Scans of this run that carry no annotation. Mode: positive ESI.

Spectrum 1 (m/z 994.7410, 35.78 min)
976.7852 -- 0.23
941.7476 -- 0.37
923.8719 -- 0.33
811.8385 -- 0.24
795.5689 -- 0.24
647.6054 -- 1.00
646.5673 -- 0.86
645.5555 -- 0.46
639.2256 -- 0.24
629.6241 -- 0.90
628.4799 -- 0.54
627.6362 -- 0.27
537.4863 -- 0.27
536.4280 -- 0.43
535.4661 -- 0.32
517.4744 -- 0.30
352.3209 -- 0.31
351.2776 -- 0.36
296.1788 -- 0.42
295.1610 -- 0.45
278.2877 -- 0.59
277.2235 -- 0.50

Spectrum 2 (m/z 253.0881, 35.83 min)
236.2164 -- 0.32
235.1133 -- 1.00
234.2968 -- 0.05
217.1143 -- 0.22
210.9586 -- 0.60
207.2049 -- 0.08
197.0970 -- 0.05
196.1295 -- 0.19
194.9586 -- 0.39
194.1598 -- 0.04
192.9732 -- 0.33
179.0398 -- 0.04
176.9960 -- 0.09
169.0649 -- 0.11
138.0636 -- 0.09
137.0888 -- 0.09
123.0330 -- 0.10
111.0287 -- 0.05
109.0516 -- 0.05
97.0490 -- 0.06
95.1120 -- 0.04
83.0252 -- 0.05

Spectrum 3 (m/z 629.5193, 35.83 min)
629.5195 -- 1.00
615.5043 -- 0.04
558.4720 -- 0.02
557.4739 -- 0.02
544.4642 -- 0.14
543.4625 -- 0.05
518.3992 -- 0.67
517.3966 -- 0.31
501.4052 -- 0.02
488.4070 -- 0.03
487.4019 -- 0.02
476.4015 -- 0.13
475.3973 -- 0.11
462.3377 -- 0.04
461.3355 -- 0.02
454.9729 -- 0.07
453.9749 -- 0.02
432.3390 -- 0.28
431.3360 -- 0.19
364.2797 -- 0.02
363.2719 -- 0.03
128.9525 -- 0.03

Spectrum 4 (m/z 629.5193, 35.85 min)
613.4614 -- 0.07
612.5991 -- 0.06
545.5118 -- 0.03
544.5521 -- 0.16
543.5372 -- 0.04
519.5556 -- 0.08
518.4882 -- 1.00
517.5076 -- 0.28
501.4977 -- 0.02
488.5294 -- 0.10
487.5598 -- 0.04
477.3936 -- 0.02
476.4663 -- 0.08
475.5231 -- 0.05
462.4710 -- 0.04
461.4823 -- 0.03
432.3820 -- 0.17
431.4019 -- 0.12
364.3964 -- 0.03

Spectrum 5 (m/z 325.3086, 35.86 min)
325.3076 -- 1.00
271.2628 -- 0.91
253.2522 -- 0.16
251.2369 -- 0.02
235.2421 -- 0.03
163.1479 -- 0.02
139.1115 -- 0.02
137.1323 -- 0.04
135.1165 -- 0.02
123.1166 -- 0.06
111.1165 -- 0.04
109.1009 -- 0.09
103.0749 -- 0.03
97.1008 -- 0.08
95.0852 -- 0.10

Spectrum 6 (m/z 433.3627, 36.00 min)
416.3912 -- 0.62
415.4152 -- 1.00
414.6979 -- 0.17
398.3872 -- 0.14
397.4344 -- 0.11
391.2174 -- 0.07
389.3154 -- 0.10
377.3067 -- 0.19
375.3762 -- 0.18
373.4094 -- 0.11
367.3030 -- 0.13
349.1066 -- 0.14
347.7032 -- 0.08
322.9819 -- 0.61
320.9570 -- 0.54
293.2791 -- 0.10
289.1203 -- 0.08
238.9243 -- 0.16
210.8939 -- 0.08
208.9449 -- 0.09
171.1141 -- 0.07
127.0301 -- 0.07

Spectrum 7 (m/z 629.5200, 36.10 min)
629.5206 -- 1.00
614.5002 -- 0.03
557.4769 -- 0.05
556.4682 -- 0.03
555.4584 -- 0.03
543.4609 -- 0.19
517.3965 -- 0.61
500.4042 -- 0.05
487.3981 -- 0.08
475.3980 -- 0.47
461.3344 -- 0.06
452.9739 -- 0.05
444.3410 -- 0.04
443.3369 -- 0.02
431.3361 -- 0.87
388.2816 -- 0.07
368.8813 -- 0.03
364.2818 -- 0.02
363.2737 -- 0.17
350.8689 -- 0.03
140.1068 -- 0.07
98.0959 -- 0.03

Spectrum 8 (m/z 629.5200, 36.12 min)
612.5413 -- 0.05
611.7143 -- 0.02
599.6407 -- 0.02
571.5102 -- 0.02
556.5654 -- 0.02
544.4637 -- 0.05
543.5358 -- 0.14
542.9163 -- 0.03
518.4745 -- 0.10
517.4456 -- 1.00
500.5485 -- 0.03
487.4703 -- 0.07
476.4591 -- 0.02
475.4522 -- 0.09
461.3968 -- 0.07
431.3918 -- 0.25
364.2980 -- 0.04

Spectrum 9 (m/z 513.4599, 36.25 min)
504.2483 -- 0.05
496.4667 -- 0.64
495.3188 -- 0.63
478.5459 -- 0.04
477.4473 -- 0.09
470.5607 -- 0.06
468.8264 -- 0.06
467.7758 -- 0.05
458.2816 -- 1.00
457.2889 -- 0.17
455.2434 -- 0.29
453.2935 -- 0.09
439.3078 -- 0.05
429.1306 -- 0.06
428.1302 -- 0.09
412.3344 -- 0.04
402.2747 -- 0.22
401.3825 -- 0.07
371.3067 -- 0.04
347.3057 -- 0.05
321.0661 -- 0.04
225.1873 -- 0.04

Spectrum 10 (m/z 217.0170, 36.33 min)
200.0228 -- 0.06
199.0793 -- 0.76
175.9505 -- 0.17
175.1107 -- 0.09
173.8186 -- 0.02
173.0461 -- 0.64
171.1242 -- 0.03
163.0121 -- 0.02
161.1147 -- 0.24
159.0845 -- 0.03
158.0391 -- 0.13
157.0458 -- 1.00
155.9772 -- 0.03
155.0691 -- 0.56
147.1733 -- 0.07
135.0711 -- 0.04
133.0785 -- 0.07
131.1067 -- 0.02
129.0907 -- 0.03
115.0441 -- 0.06
111.0972 -- 0.05

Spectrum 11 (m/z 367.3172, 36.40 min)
350.3255 -- 0.07
349.2980 -- 1.00
331.3083 -- 0.29
325.2549 -- 0.05
321.3172 -- 0.09
311.3232 -- 0.07
309.1758 -- 0.20
307.1850 -- 0.10
284.7254 -- 0.06
283.2640 -- 0.08
269.2733 -- 0.06
207.0237 -- 0.05
205.1661 -- 0.05
191.0770 -- 0.09
165.1344 -- 0.06
163.0529 -- 0.08
151.0005 -- 0.07
149.1349 -- 0.08
122.9884 -- 0.09
111.0612 -- 0.06
109.0164 -- 0.07
97.1190 -- 0.05

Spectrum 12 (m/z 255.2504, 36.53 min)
238.2283 -- 1.00
237.2006 -- 0.49
220.1891 -- 0.60
219.2101 -- 0.23
199.1880 -- 0.02
195.1081 -- 0.05
184.1277 -- 0.03
170.0826 -- 0.03
157.1343 -- 0.02
156.0978 -- 0.03
150.1266 -- 0.03
149.1044 -- 0.04
139.0818 -- 0.02
138.1455 -- 0.03
137.1615 -- 0.03
136.1206 -- 0.02
128.1236 -- 0.02
125.1026 -- 0.03
124.1474 -- 0.02
123.0592 -- 0.03
114.1155 -- 0.03
109.0665 -- 0.02

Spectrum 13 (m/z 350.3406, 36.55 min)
333.3063 -- 1.00
332.2723 -- 0.64
315.3933 -- 0.24
314.2769 -- 0.07
305.1707 -- 0.13
294.2938 -- 0.08
292.1825 -- 0.11
291.2002 -- 0.07
290.1234 -- 0.10
280.3180 -- 0.13
266.2053 -- 0.11
265.0169 -- 0.15
252.2437 -- 0.09
248.1140 -- 0.09
240.2984 -- 0.14
238.2383 -- 0.12
224.2017 -- 0.06
212.2149 -- 0.14
210.1696 -- 0.07
198.1588 -- 0.09
121.0148 -- 0.06
112.0469 -- 0.27

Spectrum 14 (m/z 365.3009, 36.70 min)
348.4255 -- 0.07
347.3810 -- 1.00
329.3688 -- 0.13
319.3740 -- 0.26
309.3240 -- 0.15
295.2853 -- 0.14
281.2331 -- 0.25
267.2583 -- 0.15
253.2413 -- 0.16
249.2309 -- 0.07
239.2113 -- 0.20
225.1387 -- 0.15
211.0971 -- 0.15
207.1528 -- 0.08
197.1163 -- 0.11
183.1903 -- 0.08
179.1295 -- 0.07
169.0724 -- 0.08
165.1343 -- 0.09
151.1102 -- 0.09
137.0739 -- 0.10
123.0348 -- 0.10

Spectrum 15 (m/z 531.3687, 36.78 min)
513.4781 -- 0.46
416.1239 -- 0.36
362.8700 -- 0.41
354.1376 -- 0.38
338.8285 -- 0.36
336.9821 -- 0.45
249.0570 -- 0.40
195.1196 -- 0.32
194.8541 -- 0.36
131.0472 -- 0.39
128.9535 -- 1.00
124.9433 -- 0.36
109.1009 -- 0.58

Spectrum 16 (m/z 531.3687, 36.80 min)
515.5731 -- 0.10
514.4572 -- 0.45
513.4359 -- 1.00
512.5325 -- 0.29
501.7509 -- 0.07
495.8344 -- 0.18
488.3878 -- 0.08
487.3223 -- 0.20
475.4254 -- 0.20
474.2124 -- 0.09
473.2563 -- 0.29
471.3504 -- 0.23
459.3760 -- 0.33
458.4271 -- 0.14
447.0230 -- 0.09
445.9559 -- 0.07
419.8564 -- 0.07
417.7614 -- 0.07
415.3770 -- 0.07
385.2178 -- 0.09
267.2521 -- 0.07
265.2027 -- 0.06

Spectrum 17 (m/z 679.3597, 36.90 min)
670.5396 -- 0.17
662.5753 -- 1.00
661.3206 -- 0.59
654.0396 -- 0.18
645.1130 -- 0.38
623.5995 -- 0.23
622.4104 -- 0.15
621.4911 -- 0.40
619.8635 -- 0.39
619.2162 -- 0.27
605.7209 -- 0.51
597.5337 -- 0.20
594.4526 -- 0.28
581.5297 -- 0.20
567.1687 -- 0.45
563.6450 -- 0.16
546.6187 -- 0.14
531.4537 -- 0.15
494.4915 -- 0.38
447.6884 -- 0.22
418.4993 -- 0.24
317.3538 -- 0.20

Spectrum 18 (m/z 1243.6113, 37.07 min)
623.3331 -- 0.65
622.3621 -- 1.00
621.3697 -- 0.62
565.2614 -- 0.02
510.2339 -- 0.02
509.2009 -- 0.02

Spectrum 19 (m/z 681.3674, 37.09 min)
665.1581 -- 0.03
664.5530 -- 0.05
663.6855 -- 0.24
662.7101 -- 0.12
651.6006 -- 0.03
646.3201 -- 0.04
640.6879 -- 0.04
639.5291 -- 0.05
637.0561 -- 0.05
625.3569 -- 0.05
624.4608 -- 0.04
623.6956 -- 0.15
622.4694 -- 0.43
621.4089 -- 1.00
610.1816 -- 0.04
561.4541 -- 0.03
557.6172 -- 0.03
551.4094 -- 0.03
493.5818 -- 0.05
466.1058 -- 0.03
460.4020 -- 0.04
297.2165 -- 0.03

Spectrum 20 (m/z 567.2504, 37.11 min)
567.2529 -- 1.00
565.2339 -- 0.02
511.1907 -- 0.41
510.1873 -- 0.15
455.1285 -- 0.11
454.1228 -- 0.08
379.0933 -- 0.04
378.0943 -- 0.14
377.0909 -- 0.08
337.1850 -- 0.02
336.1808 -- 0.03
281.1183 -- 0.06
280.1174 -- 0.08
279.1139 -- 0.05
273.2110 -- 0.06
272.2087 -- 0.04
271.2048 -- 0.04
224.0555 -- 0.05
223.0511 -- 0.06
217.1481 -- 0.02
216.1459 -- 0.06
215.1432 -- 0.06

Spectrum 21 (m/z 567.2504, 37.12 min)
511.2727 -- 1.00
510.3032 -- 0.52
509.2787 -- 0.06
455.1873 -- 0.05
454.1775 -- 0.04
378.1285 -- 0.03
377.1434 -- 0.02
337.2119 -- 0.07
336.2180 -- 0.07
335.2182 -- 0.05
280.1446 -- 0.03
279.1223 -- 0.03
273.2267 -- 0.04
272.2056 -- 0.04
271.1847 -- 0.03
216.1411 -- 0.02
215.0955 -- 0.02

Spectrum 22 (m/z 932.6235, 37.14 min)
928.0134 -- 0.07
863.4764 -- 0.06
720.3444 -- 0.06
669.7960 -- 0.07
621.3083 -- 1.00
565.2428 -- 0.15
509.1834 -- 0.84
475.1003 -- 0.06
453.1176 -- 0.18
348.9493 -- 0.08
312.3250 -- 0.17
279.1137 -- 0.28
271.2050 -- 0.22
223.0523 -- 0.15
216.7905 -- 0.06
199.8402 -- 0.06
177.8065 -- 0.06
157.0475 -- 0.06
132.0233 -- 0.08
118.0248 -- 0.07
108.1229 -- 0.07

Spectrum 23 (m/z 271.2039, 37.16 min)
253.2667 -- 0.03
243.1389 -- 0.03
215.0864 -- 1.00
213.0392 -- 0.03
201.0866 -- 0.03
187.0114 -- 0.03
173.0893 -- 0.03
159.0043 -- 0.43
120.9678 -- 0.06

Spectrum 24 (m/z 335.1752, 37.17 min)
317.3130 -- 0.04
305.1123 -- 0.02
295.1684 -- 0.03
283.1785 -- 0.04
281.0545 -- 0.06
279.0764 -- 1.00
277.0939 -- 0.11
271.1436 -- 0.27
255.1779 -- 0.02
243.1103 -- 0.38
223.0060 -- 0.23
215.1671 -- 0.06
213.1447 -- 0.04
204.9545 -- 0.04
192.9656 -- 0.03

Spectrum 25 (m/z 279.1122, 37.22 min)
262.2142 -- 0.02
261.2000 -- 0.07
225.0069 -- 0.03
223.7749 -- 0.03
223.0517 -- 1.00
221.1063 -- 0.03
215.1531 -- 0.36
205.0276 -- 0.14
197.1609 -- 0.03
193.0325 -- 0.05
187.1245 -- 0.08
159.0306 -- 0.05

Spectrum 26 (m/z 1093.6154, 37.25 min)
621.3611 -- 0.35
473.3343 -- 1.00
417.2517 -- 0.27
361.1704 -- 0.38
305.0831 -- 0.10
248.9698 -- 0.06

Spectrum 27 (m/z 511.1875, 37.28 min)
511.1906 -- 1.00
455.1283 -- 0.30
454.1256 -- 0.58
453.1219 -- 0.11
399.0648 -- 0.03
398.0627 -- 0.07
397.0605 -- 0.03
299.1305 -- 0.02
298.1282 -- 0.05
297.1250 -- 0.03
281.1199 -- 0.04
280.1176 -- 0.16
279.1144 -- 0.11
242.0656 -- 0.04
241.0627 -- 0.04
225.0572 -- 0.08
224.0552 -- 0.30
223.0517 -- 0.36

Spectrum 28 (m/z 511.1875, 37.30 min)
455.1565 -- 0.33
454.2452 -- 1.00
453.3693 -- 0.23
398.1554 -- 0.05
397.1457 -- 0.02
280.1666 -- 0.08
279.1596 -- 0.05
224.0774 -- 0.10
223.0830 -- 0.12

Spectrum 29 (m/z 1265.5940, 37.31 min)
645.3815 -- 0.58
644.4033 -- 1.00
643.4326 -- 0.59

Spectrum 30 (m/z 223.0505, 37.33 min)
207.0800 -- 0.04
205.0590 -- 1.00
204.2600 -- 0.03
195.1435 -- 0.05
187.0977 -- 0.05
183.1026 -- 0.15
179.0998 -- 0.03
177.1599 -- 0.03
165.0240 -- 0.05
163.0677 -- 0.02
159.1370 -- 0.36
157.0834 -- 0.09
149.0466 -- 0.04
145.0670 -- 0.02
143.0116 -- 0.16
141.0288 -- 0.13

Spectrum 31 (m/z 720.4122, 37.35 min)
702.4160 -- 0.04
660.5476 -- 0.02
621.3943 -- 1.00
364.3583 -- 0.03
184.1105 -- 0.04

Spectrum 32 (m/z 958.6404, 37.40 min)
621.3087 -- 0.96
565.2476 -- 0.19
509.1836 -- 1.00
453.1215 -- 0.29
433.1519 -- 0.08
397.0560 -- 0.03
338.3406 -- 0.08
335.1765 -- 0.20
297.1237 -- 0.02
281.1341 -- 0.02
279.1139 -- 0.31
271.2052 -- 0.18
223.0514 -- 0.16
215.1428 -- 0.07
213.1634 -- 0.03
193.0403 -- 0.02

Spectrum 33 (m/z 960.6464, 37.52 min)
623.3381 -- 0.83
622.3815 -- 1.00
621.3832 -- 0.37
566.2646 -- 0.02
340.3592 -- 0.02

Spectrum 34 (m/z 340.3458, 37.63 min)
323.3571 -- 1.00
322.3535 -- 0.18
305.3336 -- 0.54
304.3543 -- 0.09
303.3523 -- 0.04
284.3385 -- 0.03
270.2933 -- 0.04
255.2749 -- 0.02
242.2853 -- 0.03
241.2467 -- 0.02
227.2319 -- 0.02
213.2214 -- 0.02
97.1093 -- 0.03

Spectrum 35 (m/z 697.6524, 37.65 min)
681.4811 -- 0.11
680.4814 -- 0.25
679.5184 -- 0.40
656.4729 -- 0.19
655.4426 -- 1.00
653.4934 -- 0.06
641.3775 -- 0.06
640.6998 -- 0.05
639.5058 -- 0.10
638.4757 -- 0.31
637.6190 -- 0.24
623.4561 -- 0.15
622.4293 -- 0.26
613.2588 -- 0.13
612.3475 -- 0.14
600.6196 -- 0.22
599.5764 -- 0.56
591.5827 -- 0.07
577.4899 -- 0.06
573.4917 -- 0.07
360.3305 -- 0.10
323.3632 -- 0.08

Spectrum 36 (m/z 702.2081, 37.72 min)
692.9736 -- 0.07
685.4720 -- 0.18
684.6886 -- 0.36
683.7260 -- 0.13
667.1432 -- 0.86
651.1274 -- 0.15
644.4838 -- 0.34
643.7170 -- 0.06
617.1224 -- 0.10
560.6124 -- 0.05
519.2081 -- 0.09
503.4144 -- 0.09
484.2918 -- 0.07
445.1272 -- 1.00
429.1013 -- 0.77
371.1010 -- 0.65
364.3939 -- 0.21
355.0694 -- 0.33
341.0991 -- 0.06
297.0685 -- 0.16
281.0785 -- 0.22
223.0457 -- 0.23

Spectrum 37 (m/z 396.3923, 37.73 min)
396.3882 -- 0.06
378.3730 -- 0.02
303.0167 -- 0.03
284.3300 -- 0.06
241.0619 -- 0.26
239.0452 -- 0.03
223.0514 -- 1.00
211.0513 -- 0.03
205.0410 -- 0.06
195.0566 -- 0.03
175.0151 -- 0.05
159.0800 -- 0.10
147.0200 -- 0.02
143.0854 -- 0.04
128.9531 -- 0.03

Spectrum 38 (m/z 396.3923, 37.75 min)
379.3063 -- 0.27
378.4005 -- 0.62
360.4054 -- 0.07
355.3412 -- 0.03
354.4029 -- 0.03
350.3496 -- 0.17
339.2327 -- 0.03
337.2868 -- 0.06
336.3792 -- 0.17
335.4082 -- 0.04
324.3873 -- 0.08
311.0276 -- 0.03
296.3219 -- 0.03
282.2329 -- 0.09
249.2628 -- 0.04
241.1538 -- 0.23
239.1038 -- 0.03
223.0313 -- 1.00
193.1588 -- 0.03
175.0465 -- 0.04
137.0453 -- 0.03
109.1044 -- 0.04

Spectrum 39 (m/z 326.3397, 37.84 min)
309.2810 -- 0.55
308.2012 -- 1.00
291.2185 -- 0.15
284.2462 -- 0.09
282.2345 -- 0.08
280.2922 -- 0.10
269.2375 -- 0.05
268.2570 -- 0.17
267.1219 -- 0.35
266.0930 -- 0.29
251.0970 -- 0.67
241.1722 -- 0.06
238.2332 -- 0.11
234.2367 -- 0.05
221.1929 -- 0.07
214.1656 -- 0.06
207.1263 -- 0.11
205.2249 -- 0.09
175.0361 -- 0.10
160.0213 -- 0.07
135.1288 -- 0.08
123.0533 -- 0.05

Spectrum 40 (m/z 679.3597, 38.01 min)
662.5748 -- 0.94
661.6332 -- 1.00
660.8416 -- 0.22
651.6319 -- 0.11
643.6938 -- 0.29
635.6736 -- 0.11
623.4425 -- 0.23
621.5977 -- 0.34
620.8037 -- 0.31
619.5078 -- 0.33
594.2919 -- 0.14
581.1295 -- 0.11
547.4943 -- 0.14
520.9831 -- 0.10
497.3771 -- 0.09
451.2926 -- 0.10
411.3720 -- 0.14
375.1868 -- 0.13
342.1848 -- 0.11
313.1816 -- 0.12
217.0321 -- 0.13
184.1209 -- 0.16

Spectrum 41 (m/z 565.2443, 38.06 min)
548.4388 -- 0.03
547.5138 -- 0.08
546.5901 -- 0.03
509.2738 -- 1.00
453.2193 -- 0.07
371.0892 -- 0.03
335.1934 -- 0.14
279.1085 -- 0.07
271.2188 -- 0.09
241.2067 -- 0.02
215.1402 -- 0.04

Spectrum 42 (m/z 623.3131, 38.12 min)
605.6523 -- 0.04
567.3273 -- 1.00
566.3994 -- 0.26
565.7065 -- 0.06
511.2740 -- 0.37
510.3065 -- 0.21
509.2942 -- 0.05
435.2089 -- 0.06
434.1951 -- 0.18
433.1946 -- 0.11
337.2068 -- 0.08
336.1821 -- 0.10
335.1893 -- 0.08
281.1520 -- 0.03
280.1007 -- 0.05
279.1550 -- 0.04
273.1991 -- 0.06
272.2063 -- 0.09
271.2489 -- 0.04
243.1846 -- 0.03
242.1697 -- 0.06
241.2127 -- 0.03

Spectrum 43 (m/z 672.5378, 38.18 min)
657.6073 -- 0.05
655.6433 -- 0.02
613.6351 -- 0.03
612.5818 -- 0.29
597.5729 -- 0.03
560.4632 -- 1.00
556.4386 -- 0.03
527.5415 -- 0.03
518.4720 -- 0.04
501.4675 -- 0.09
500.5183 -- 0.04
476.5035 -- 0.03
475.4486 -- 0.51
389.4041 -- 0.02
363.3811 -- 0.05
138.0304 -- 0.02

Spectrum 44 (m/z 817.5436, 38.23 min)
800.6901 -- 0.02
799.6757 -- 0.02
688.3317 -- 0.18
632.3088 -- 1.00
576.3002 -- 0.88
575.3169 -- 0.03
219.0698 -- 0.09

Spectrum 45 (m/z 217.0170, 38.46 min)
199.1092 -- 0.66
198.0650 -- 0.02
189.1078 -- 0.06
175.9524 -- 0.16
175.0585 -- 0.17
173.9245 -- 0.04
173.0244 -- 0.67
161.1293 -- 0.07
157.0907 -- 1.00
155.1027 -- 0.80
147.1448 -- 0.11
129.0568 -- 0.05
123.1059 -- 0.05
115.0789 -- 0.17
111.1082 -- 0.05
108.9654 -- 0.02

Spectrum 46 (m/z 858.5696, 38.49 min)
844.1260 -- 0.18
842.9874 -- 0.22
841.7512 -- 0.29
840.8069 -- 1.00
826.6442 -- 0.15
815.6439 -- 0.45
814.4269 -- 0.53
800.2739 -- 0.21
799.2890 -- 0.73
798.1124 -- 0.15
795.7100 -- 0.19
773.6470 -- 0.64
771.7375 -- 0.66
760.7758 -- 0.24
747.7379 -- 0.19
746.7772 -- 0.18
716.2160 -- 0.15
703.4258 -- 0.16
700.5025 -- 0.15
673.6583 -- 0.66
659.8289 -- 0.60
650.0994 -- 0.20

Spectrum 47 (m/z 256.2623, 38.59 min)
239.2315 -- 0.98
238.1690 -- 1.00
221.1333 -- 0.25
220.1358 -- 0.30
214.1445 -- 0.07
210.1728 -- 0.04
200.2122 -- 0.06
198.1837 -- 0.04
196.0107 -- 0.21
186.1951 -- 0.07
178.0645 -- 0.04
168.1397 -- 0.05
163.9160 -- 0.06
150.0544 -- 0.04
149.1545 -- 0.04
137.1187 -- 0.09
128.0710 -- 0.04
116.1350 -- 0.05
113.0432 -- 0.04
111.0886 -- 0.04
102.0633 -- 0.17
88.0843 -- 0.18

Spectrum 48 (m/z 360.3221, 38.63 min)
343.3342 -- 0.17
342.3712 -- 1.00
338.8561 -- 0.08
318.1566 -- 0.08
315.3458 -- 0.09
305.2801 -- 0.34
304.1727 -- 0.09
297.2683 -- 0.05
288.2992 -- 0.12
279.0167 -- 0.05
276.1193 -- 0.09
275.0754 -- 0.31
273.3370 -- 0.05
270.2304 -- 0.06
263.0585 -- 0.06
260.1104 -- 0.05
232.1616 -- 0.05
215.2604 -- 0.08
191.1695 -- 0.07
146.0626 -- 0.06
109.0934 -- 0.06
105.1210 -- 0.04

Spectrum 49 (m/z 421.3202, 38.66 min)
412.8803 -- 0.07
404.4000 -- 0.23
403.4482 -- 1.00
385.3334 -- 0.07
379.4135 -- 0.06
376.4331 -- 0.08
361.3377 -- 0.20
355.4248 -- 0.06
309.2619 -- 0.06
295.1874 -- 0.30
294.2575 -- 0.14
293.2536 -- 0.11
277.1765 -- 0.47
276.1686 -- 0.47
275.2347 -- 0.24
149.9694 -- 0.06
149.1006 -- 0.07
137.1206 -- 0.06
129.0195 -- 0.10
128.0609 -- 0.41
127.0063 -- 0.52
85.0337 -- 0.18

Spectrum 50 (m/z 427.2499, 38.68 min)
427.2505 -- 1.00
347.1504 -- 0.04
329.1407 -- 0.03
295.0822 -- 0.02
281.0696 -- 0.04
279.0891 -- 0.07
279.0538 -- 0.04
277.0737 -- 0.04
265.0735 -- 0.09
263.0583 -- 0.14
261.0792 -- 0.07
247.0632 -- 0.18
229.0021 -- 0.03
213.0072 -- 0.02
210.9904 -- 0.07
197.0117 -- 0.06
194.9956 -- 0.14
180.9794 -- 0.03
179.0008 -- 0.12
164.9839 -- 0.03
129.0542 -- 0.02
111.0436 -- 0.02

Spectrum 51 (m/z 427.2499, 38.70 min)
410.3976 -- 0.26
409.3860 -- 0.71
391.3870 -- 0.12
367.2151 -- 0.22
347.1822 -- 0.21
345.1102 -- 0.26
330.2003 -- 0.10
329.2506 -- 0.84
315.2348 -- 0.16
301.2919 -- 0.09
287.2182 -- 0.17
279.1329 -- 0.23
277.1403 -- 0.15
269.1826 -- 1.00
263.0275 -- 0.32
261.0651 -- 0.89
247.0535 -- 0.79
194.9822 -- 0.47
185.1516 -- 0.20
178.9384 -- 0.80
129.0486 -- 0.20
111.0635 -- 0.15

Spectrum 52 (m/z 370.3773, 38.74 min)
353.0436 -- 0.05
352.3568 -- 0.13
329.0066 -- 0.07
310.9966 -- 0.08
300.3256 -- 0.10
282.3159 -- 0.05
268.9495 -- 0.06
195.0357 -- 1.00
192.8973 -- 0.02
159.0146 -- 0.02
128.9533 -- 0.04
116.9675 -- 0.10
106.0856 -- 0.03
97.1008 -- 0.02

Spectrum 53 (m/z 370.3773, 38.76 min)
362.2666 -- 0.04
355.2375 -- 0.04
353.2997 -- 0.15
352.4062 -- 1.00
338.3388 -- 0.03
335.3292 -- 0.03
329.0357 -- 0.32
328.2621 -- 0.05
326.1459 -- 0.04
325.3644 -- 0.03
314.3653 -- 0.07
313.3032 -- 0.04
311.1106 -- 0.06
310.2864 -- 0.07
309.1964 -- 0.03
300.3647 -- 0.21
296.2009 -- 0.05
295.0840 -- 0.04
289.1978 -- 0.04
285.0952 -- 0.04
269.0634 -- 0.03
194.9631 -- 0.12

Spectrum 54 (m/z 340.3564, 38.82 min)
325.1295 -- 0.04
324.1241 -- 0.05
323.3265 -- 1.00
322.2934 -- 0.22
312.3570 -- 0.05
305.2737 -- 0.39
304.3519 -- 0.09
298.1303 -- 0.07
284.2997 -- 0.07
280.2123 -- 0.10
256.1800 -- 0.04
255.2209 -- 0.03
252.2005 -- 0.04
241.2243 -- 0.05
239.2691 -- 0.04
200.0746 -- 0.06
197.0903 -- 0.03
192.1780 -- 0.04
183.1192 -- 0.03
180.1327 -- 0.04
150.1067 -- 0.03
137.0729 -- 0.04

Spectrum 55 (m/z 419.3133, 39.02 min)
401.4272 -- 0.06
307.2402 -- 0.03
293.1440 -- 0.75
289.2066 -- 0.08
275.1086 -- 1.00
274.3424 -- 0.11
261.1388 -- 0.10
166.9373 -- 0.05
148.9451 -- 0.23
141.1173 -- 0.06
127.0362 -- 0.89
113.1499 -- 0.05
99.0733 -- 0.02
85.0459 -- 0.30

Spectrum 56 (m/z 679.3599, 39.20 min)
662.5670 -- 1.00
661.5455 -- 0.67
660.6769 -- 0.34
635.9546 -- 0.09
635.0602 -- 0.30
629.6583 -- 0.11
623.4410 -- 0.18
622.2238 -- 0.16
621.4670 -- 0.48
620.7075 -- 0.13
619.4600 -- 0.43
616.4030 -- 0.09
595.0215 -- 0.42
594.0781 -- 0.34
591.6779 -- 0.15
561.4889 -- 0.10
313.2456 -- 0.11
312.3264 -- 0.09
309.3546 -- 0.10
267.1581 -- 0.14
184.9735 -- 0.10
183.9824 -- 0.10

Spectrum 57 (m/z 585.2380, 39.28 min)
568.7472 -- 0.04
568.0778 -- 1.00
566.8288 -- 0.10
527.3430 -- 0.02
472.4494 -- 0.03
445.5335 -- 0.03
340.0117 -- 0.17
211.0827 -- 0.28

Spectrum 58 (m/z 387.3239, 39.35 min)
370.3277 -- 0.02
369.3328 -- 0.06
331.2474 -- 0.03
219.1067 -- 0.06
202.0380 -- 0.03
201.0794 -- 1.00
173.0161 -- 0.11

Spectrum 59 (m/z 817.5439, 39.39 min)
800.6727 -- 0.15
799.6429 -- 0.21
795.7147 -- 0.04
773.2579 -- 0.05
760.0045 -- 0.08
758.6026 -- 0.08
757.6245 -- 0.06
744.4420 -- 0.48
732.3624 -- 0.04
688.3859 -- 1.00
650.4237 -- 0.03
632.5621 -- 0.32
599.3041 -- 0.03
576.4242 -- 0.17
535.6351 -- 0.04
526.3084 -- 0.08
507.2930 -- 0.03
481.3057 -- 0.04
479.3522 -- 0.34
470.2034 -- 0.03
459.3238 -- 0.13
431.2057 -- 0.05

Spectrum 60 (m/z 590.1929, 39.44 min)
590.1945 -- 1.00
549.3108 -- 0.05
540.9097 -- 0.06
483.2767 -- 0.04
483.2302 -- 0.05
391.1374 -- 0.06
349.2249 -- 0.05
146.8315 -- 0.05
133.0856 -- 0.11
128.9527 -- 0.08
108.0881 -- 0.05
105.9421 -- 0.05

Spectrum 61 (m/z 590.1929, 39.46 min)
581.5876 -- 0.08
573.4666 -- 1.00
572.5776 -- 0.39
571.6580 -- 0.26
560.7328 -- 0.04
555.6415 -- 0.05
554.5073 -- 0.11
553.4550 -- 0.05
548.5092 -- 0.04
547.4601 -- 0.06
546.0685 -- 0.06
531.4701 -- 0.06
530.5819 -- 0.07
529.5546 -- 0.06
505.1473 -- 0.14
503.5732 -- 0.04
476.4089 -- 0.05
472.6730 -- 0.05
441.3478 -- 0.05
402.2755 -- 0.05
362.2627 -- 0.06
181.0514 -- 0.05

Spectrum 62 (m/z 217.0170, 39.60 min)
200.1651 -- 0.10
199.0681 -- 0.81
198.2372 -- 0.15
193.9469 -- 0.02
189.1459 -- 0.06
180.1704 -- 0.04
176.0394 -- 0.11
175.0738 -- 0.20
173.0565 -- 0.67
171.1028 -- 0.03
159.0584 -- 0.03
158.0329 -- 0.06
157.0464 -- 1.00
155.0048 -- 0.66
135.0340 -- 0.05
133.0218 -- 0.02
119.1472 -- 0.05
115.0266 -- 0.09
114.0862 -- 0.03
111.0225 -- 0.07

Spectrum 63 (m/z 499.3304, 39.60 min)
499.3326 -- 0.15
443.2699 -- 1.00
387.2079 -- 0.13

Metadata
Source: Homo sapiens
Instrument: LTQ Orbitrap Velos
Time: 18 hours
Treatment: MERS-CoV delta35 mutant infection
Method: lipidomics, positive mode
Material: Calu-3 2B4 cells
Project: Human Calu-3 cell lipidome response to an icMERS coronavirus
